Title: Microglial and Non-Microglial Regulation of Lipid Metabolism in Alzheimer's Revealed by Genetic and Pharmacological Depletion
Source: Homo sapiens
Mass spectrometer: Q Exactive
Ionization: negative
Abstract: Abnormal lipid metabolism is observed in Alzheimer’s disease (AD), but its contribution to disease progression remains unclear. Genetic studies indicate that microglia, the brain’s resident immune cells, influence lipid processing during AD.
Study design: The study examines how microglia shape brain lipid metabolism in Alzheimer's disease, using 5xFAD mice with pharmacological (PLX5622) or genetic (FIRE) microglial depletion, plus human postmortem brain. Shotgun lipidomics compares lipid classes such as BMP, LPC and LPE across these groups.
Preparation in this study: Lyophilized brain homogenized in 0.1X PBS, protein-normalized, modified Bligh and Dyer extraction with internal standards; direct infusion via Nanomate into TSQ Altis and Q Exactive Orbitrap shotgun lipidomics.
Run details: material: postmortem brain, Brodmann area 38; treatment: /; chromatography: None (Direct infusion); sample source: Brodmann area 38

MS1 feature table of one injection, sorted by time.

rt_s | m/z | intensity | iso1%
221 | 698.965 | 1.1e5 | -
221 | 631.467 | 1.0e5 | -
221 | 760.542 | 8.2e4 | -
221 | 880.601 | 7.6e4 | -
223 | 762.514 | 1.4e5 | -
223 | 772.982 | 1.3e5 | -
223 | 795.529 | 1.2e5 | -
223 | 845.638 | 8.1e4 | -
223 | 865.605 | 8.0e4 | -
223 | 608.471 | 5.4e4 | -
223 | 759.512 | 5.2e4 | -
223 | 926.925 | 1.5e5 | -
223 | 828.569 | 1.2e5 | -
223 | 973.775 | 1.0e5 | -
223 | 898.645 | 9.3e4 | -
223 | 861.633 | 9.2e4 | -
223 | 596.386 | 8.8e4 | -
223 | 684.581 | 8.5e4 | -
223 | 955.556 | 8.4e4 | -
223 | 609.483 | 6.7e4 | -
223 | 624.948 | 4.8e4 | -
224 | 581.366 | 1.4e5 | -
224 | 823.561 | 1.2e5 | -
224 | 580.358 | 1.2e5 | -
224 | 723.490 | 1.2e5 | -
224 | 596.466 | 1.1e5 | -
224 | 847.636 | 1.1e5 | -
224 | 602.514 | 1.0e5 | -
224 | 894.536 | 9.7e4 | -
224 | 582.875 | 9.0e4 | -
224 | 822.573 | 8.9e4 | -
224 | 860.585 | 8.0e4 | -
224 | 833.875 | 7.6e4 | -
225 | 892.635 | 1.3e5 | -
225 | 567.530 | 1.3e5 | -
225 | 688.476 | 1.2e5 | -
225 | 834.782 | 1.1e5 | -
225 | 799.529 | 8.1e4 | -
225 | 890.593 | 7.2e4 | -
225 | 870.939 | 6.9e4 | -
225 | 746.504 | 1.3e5 | -
225 | 700.479 | 1.3e5 | -
225 | 681.468 | 8.1e4 | -
225 | 871.618 | 7.8e4 | -
225 | 863.602 | 7.7e4 | -
225 | 588.501 | 7.6e4 | -
226 | 721.515 | 8.7e4 | -
226 | 863.650 | 8.3e4 | -
226 | 729.009 | 9.0e4 | -
226 | 776.936 | 7.0e4 | -
226 | 586.309 | 6.8e4 | -
227 | 846.542 | 1.5e5 | -
227 | 860.630 | 1.4e5 | -
227 | 792.524 | 1.2e5 | -
227 | 803.535 | 1.0e5 | -
227 | 906.514 | 9.3e4 | -
227 | 616.859 | 9.2e4 | -
227 | 761.545 | 8.9e4 | -
227 | 702.509 | 8.2e4 | -
227 | 746.527 | 7.9e4 | -
227 | 835.171 | 7.5e4 | -
227 | 992.916 | 7.2e4 | -
227 | 760.533 | 6.4e4 | -
227 | 879.618 | 4.4e4 | -
227 | 877.620 | 1.4e5 | -
227 | 699.973 | 1.3e5 | -
227 | 891.595 | 6.0e4 | -
228 | 607.883 | 1.2e5 | -
228 | 772.479 | 1.0e5 | -
228 | 834.457 | 8.4e4 | -
228 | 756.511 | 8.4e4 | -
228 | 578.439 | 7.6e4 | -
228 | 709.456 | 6.5e4 | -
228 | 564.274 | 6.4e4 | -
228 | 716.517 | 5.9e4 | -
228 | 746.966 | 4.9e4 | -
229 | 759.494 | 1.1e5 | -
229 | 618.875 | 1.0e5 | -
229 | 760.542 | 9.3e4 | -
229 | 591.759 | 8.8e4 | -
229 | 880.601 | 6.6e4 | -
229 | 831.495 | 5.1e4 | -
229 | 773.487 | 1.3e5 | -
229 | 749.525 | 1.3e5 | -
229 | 615.253 | 1.2e5 | -
230 | 778.529 | 4.4e4 | -
231 | 748.494 | 5.8e4 | -
232 | 678.456 | 1.3e5 | -
232 | 892.922 | 6.9e4 | -
233 | 802.532 | 9.3e4 | -
233 | 871.618 | 5.2e4 | -
233 | 665.232 | 4.7e4 | -
234 | 834.269 | 9.4e4 | -
235 | 973.775 | 1.2e5 | -
235 | 917.530 | 9.8e4 | -
235 | 721.515 | 8.6e4 | -
235 | 845.602 | 7.1e4 | -
235 | 678.237 | 6.9e4 | -
235 | 578.439 | 6.5e4 | -
235 | 798.558 | 6.3e4 | -
236 | 876.929 | 8.3e4 | -
236 | 665.242 | 8.1e4 | -
236 | 766.509 | 1.0e5 | -
236 | 803.535 | 6.6e4 | -
237 | 701.525 | 7.1e4 | -
237 | 566.518 | 5.5e4 | -
237 | 581.948 | 6.5e4 | -
237 | 723.452 | 4.9e4 | -
238 | 588.501 | 1.2e5 | -
238 | 728.553 | 8.0e4 | -
238 | 898.645 | 6.6e4 | -
